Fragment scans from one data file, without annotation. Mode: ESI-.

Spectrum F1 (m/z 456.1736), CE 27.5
m/z        height
=====================
61.9872    100

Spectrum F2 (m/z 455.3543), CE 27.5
m/z        height
=====================
59.0126    1
455.3542   100

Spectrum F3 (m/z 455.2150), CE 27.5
m/z        height
=====================
57.0333    3
59.0127    55
61.9872    14
71.0127    36
73.0283    15
75.0077    9
78.9580    21
83.0128    7
85.0284    20
87.0076    6
89.0233    11
93.0337    9
96.9591    8
96.9686    9
99.0079    8
101.0235   32
113.0236   17
114.0552   5
119.0492   7
123.0444   7
134.0365   4
135.0446   4
139.0390   4
145.0291   4
153.0554   8
161.0454   11
163.0396   5
165.0399   17
173.0451   7
179.0711   4
191.0559   24
209.1179   9
263.1506   31
357.0929   4
395.1929   100
396.1967   11

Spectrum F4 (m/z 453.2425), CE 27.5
m/z        height
=====================
78.9580    49
96.9686    4
99.0442    39
152.9953   8
171.0061   5
255.2332   46
256.2369   100
257.2402   6
393.1970   39
394.1999   5
417.2655   5

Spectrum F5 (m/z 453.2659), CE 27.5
m/z        height
=====================
69.0335    6
99.0442    6
106.0416   4
117.0338   100
118.0372   4
133.0288   8
135.0446   13
317.2131   7
335.2236   90
336.2272   12
409.2758   18
410.2798   3
453.2655   20

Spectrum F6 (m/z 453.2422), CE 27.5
m/z        height
=====================
59.0126    9
69.0334    5
78.9579    35
96.9684    5
99.0440    8
117.0338   100
118.0375   3
133.0286   5
135.0447   13
152.9949   7
171.0065   5
291.1987   6
317.2117   6
335.2235   83
336.2265   10
393.1952   4
409.2750   16

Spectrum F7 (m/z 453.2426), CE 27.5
m/z        height
=====================
59.0127    7
78.9580    62
111.1000   8
196.0368   10
255.2331   39
256.2369   100
257.2403   7

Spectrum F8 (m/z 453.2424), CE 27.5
m/z        height
=====================
59.0127    80
61.9872    100
78.9582    61
96.9772    33
99.0440    47
160.8424   55
171.9755   32
177.2300   32
249.1272   33
391.3006   41
419.9167   38

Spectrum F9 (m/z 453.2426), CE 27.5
m/z        height
=====================
59.0127    7
78.9580    62
111.1000   8
196.0368   10
255.2331   39
256.2369   100
257.2403   7

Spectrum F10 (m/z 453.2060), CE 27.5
m/z        height
=====================
59.0127    100
61.9872    28
62.8964    16
78.9582    20
96.9592    20
98.9056    19
99.0441    26
191.0555   40
257.1546   18
277.2147   18
453.2059   75

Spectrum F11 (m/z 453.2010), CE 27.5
m/z        height
=====================
57.0333    1
59.0127    11
69.0334    1
71.0127    11
72.9921    3
73.0284    4
78.9580    1
83.0128    3
85.0285    5
87.0077    4
89.0235    4
93.0336    2
95.0128    1
97.0287    1
99.0077    2
101.0235   6
111.0076   1
113.0236   2
113.0963   1
119.0494   2
129.0184   1
141.0912   1
145.0293   2
159.1022   30
160.1052   1
163.0397   1
191.0558   7
303.1450   3
321.1562   33
322.1597   4
453.1987   100

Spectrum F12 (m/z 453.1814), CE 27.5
m/z        height
=====================
58.9950    4
59.0127    15
71.0127    9
73.0284    9
85.0284    4
87.0077    11
89.0234    5
101.0234   3
102.9850   27
120.9958   100
133.0290   5
134.0367   12
135.0452   3
137.0237   6
162.0320   4
191.0558   11
231.1028   11
249.0617   5
275.0932   28
283.0500   30
424.1518   5

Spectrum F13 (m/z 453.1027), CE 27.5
m/z        height
=====================
78.9579    93
110.8982   12
110.9844   100
453.1039   5

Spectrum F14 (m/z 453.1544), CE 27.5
m/z        height
=====================
59.0126    100
71.0127    9
73.0284    6
85.0285    6
101.0234   8
113.0237   5
161.0444   4
191.0554   4
331.1770   9
373.1866   3

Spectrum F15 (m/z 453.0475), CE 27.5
m/z        height
=====================
59.0126    8
109.0286   7
133.0288   5
151.0031   3
153.0187   4
161.0238   4
191.0556   4
199.0397   8
215.0351   3
227.0349   4
243.0301   5
271.0253   51
272.0287   4
299.0203   100
300.0248   12

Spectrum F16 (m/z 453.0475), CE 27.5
m/z        height
=====================
59.0126    8
109.0286   7
133.0288   5
151.0031   3
153.0187   4
161.0238   4
191.0556   4
199.0397   8
215.0351   3
227.0349   4
243.0301   5
271.0253   51
272.0287   4
299.0203   100
300.0248   12

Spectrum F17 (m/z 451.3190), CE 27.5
m/z        height
=====================
59.0127    100
83.0492    11
391.2980   38
392.3023   6

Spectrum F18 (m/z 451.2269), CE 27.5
m/z        height
=====================
59.0125    100
64.9700    30
99.0440    42
137.0455   34
139.8477   30
195.2047   31
286.0700   37
316.8654   34
377.9354   32

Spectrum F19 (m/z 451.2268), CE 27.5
m/z        height
=====================
59.0126    31
78.9580    21
96.9589    18
99.0442    100
152.9954   23
351.2184   20

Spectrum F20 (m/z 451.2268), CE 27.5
m/z        height
=====================
59.0126    100
61.9871    26
96.9591    17
99.0441    22
112.9867   15
226.9157   16
319.2292   44
335.3238   18
359.3219   18
391.1871   18

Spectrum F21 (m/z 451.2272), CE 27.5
m/z        height
=====================
59.0127    11
70.0497    6
70.0538    5
78.9579    22
133.0288   4
152.9962   5
171.0057   5
231.0665   4
255.2336   100

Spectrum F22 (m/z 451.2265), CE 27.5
m/z        height
=====================
53.9909    10
59.0126    83
61.9868    15
78.9580    53
85.0284    17
99.0186    11
99.0441    72
101.0601   12
121.0649   17
131.9683   11
152.9952   100
154.9997   18
187.7863   11
195.7811   11
416.4144   12

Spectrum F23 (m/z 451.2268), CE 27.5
m/z        height
=====================
59.0126    64
69.9181    13
78.9580    100
99.0441    20
134.8735   14
173.0451   14
187.9242   16
231.0648   16
327.9554   16

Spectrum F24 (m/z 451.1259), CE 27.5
m/z        height
=====================
59.0127    4
81.0335    15
83.0492    44
93.0336    33
111.0443   12
119.0495   83
120.0528   4
125.0711   5
137.0237   31
145.0289   12
155.0343   16
163.0396   100
164.0428   5
191.0557   6
207.1503   6
224.1770   9
225.1610   23
319.0829   54
320.0871   4
324.2666   3
333.2306   8
433.3193   14
451.1254   48

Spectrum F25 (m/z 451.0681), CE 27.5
m/z        height
=====================
59.0127    9
137.0237   5
199.0394   4
227.0354   4
241.0143   3
242.0221   15
243.0300   32
255.0304   6
257.0460   7
270.0175   15
271.0253   44
272.0307   5
285.0411   20
286.0468   4
299.0208   4
300.0281   33
301.0320   3
313.0360   44
314.0437   49
315.0516   100
316.0549   11

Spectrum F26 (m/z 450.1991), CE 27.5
m/z        height
=====================
59.0127    36
60.0162    5
61.0169    5
61.9872    100
145.0288   5
163.0391   4
191.0564   4
319.0835   5

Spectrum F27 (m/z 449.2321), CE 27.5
m/z        height
=====================
78.9579    50
96.9687    6
99.0442    3
152.9953   100
171.0060   4
449.2314   16

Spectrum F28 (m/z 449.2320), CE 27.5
m/z        height
=====================
72.9920    4
78.9579    52
96.9686    6
99.0442    5
152.9953   100
171.0059   4
449.2322   11

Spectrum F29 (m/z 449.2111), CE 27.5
m/z        height
=====================
52.0603    5
57.0333    5
59.0126    95
61.0516    5
61.9874    6
71.0126    14
73.0282    8
78.9579    32
85.0287    7
87.0076    11
89.0236    9
93.0334    6
99.0444    27
121.0653   8
133.0281   6
152.9955   12
161.0237   12
161.0453   5
214.0489   8
253.2179   19
277.2174   8
278.2209   18
279.2237   31
280.2267   9
281.2285   12
289.2183   7
314.6782   5
333.2070   8
347.1732   7
389.1653   100
390.1681   14
405.2289   6
410.6975   5
416.0359   5
441.9088   6
444.4187   5

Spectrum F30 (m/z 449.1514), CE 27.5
m/z        height
=====================
59.0127    10
62.9629    25
78.9579    63
80.9736    31
93.0335    7
134.0366   2
149.0004   15
173.0448   5
191.0561   5
205.1596   8
242.9832   4
275.0931   4
285.1278   2
355.1686   17
356.1736   2
385.1794   22
386.1830   2
449.1509   100

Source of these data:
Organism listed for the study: Solidago canadensis
Instrument: Q Exactive
Dataset: Reference metabolome of Solidago canadensis, several tissues, redundant spectra removed
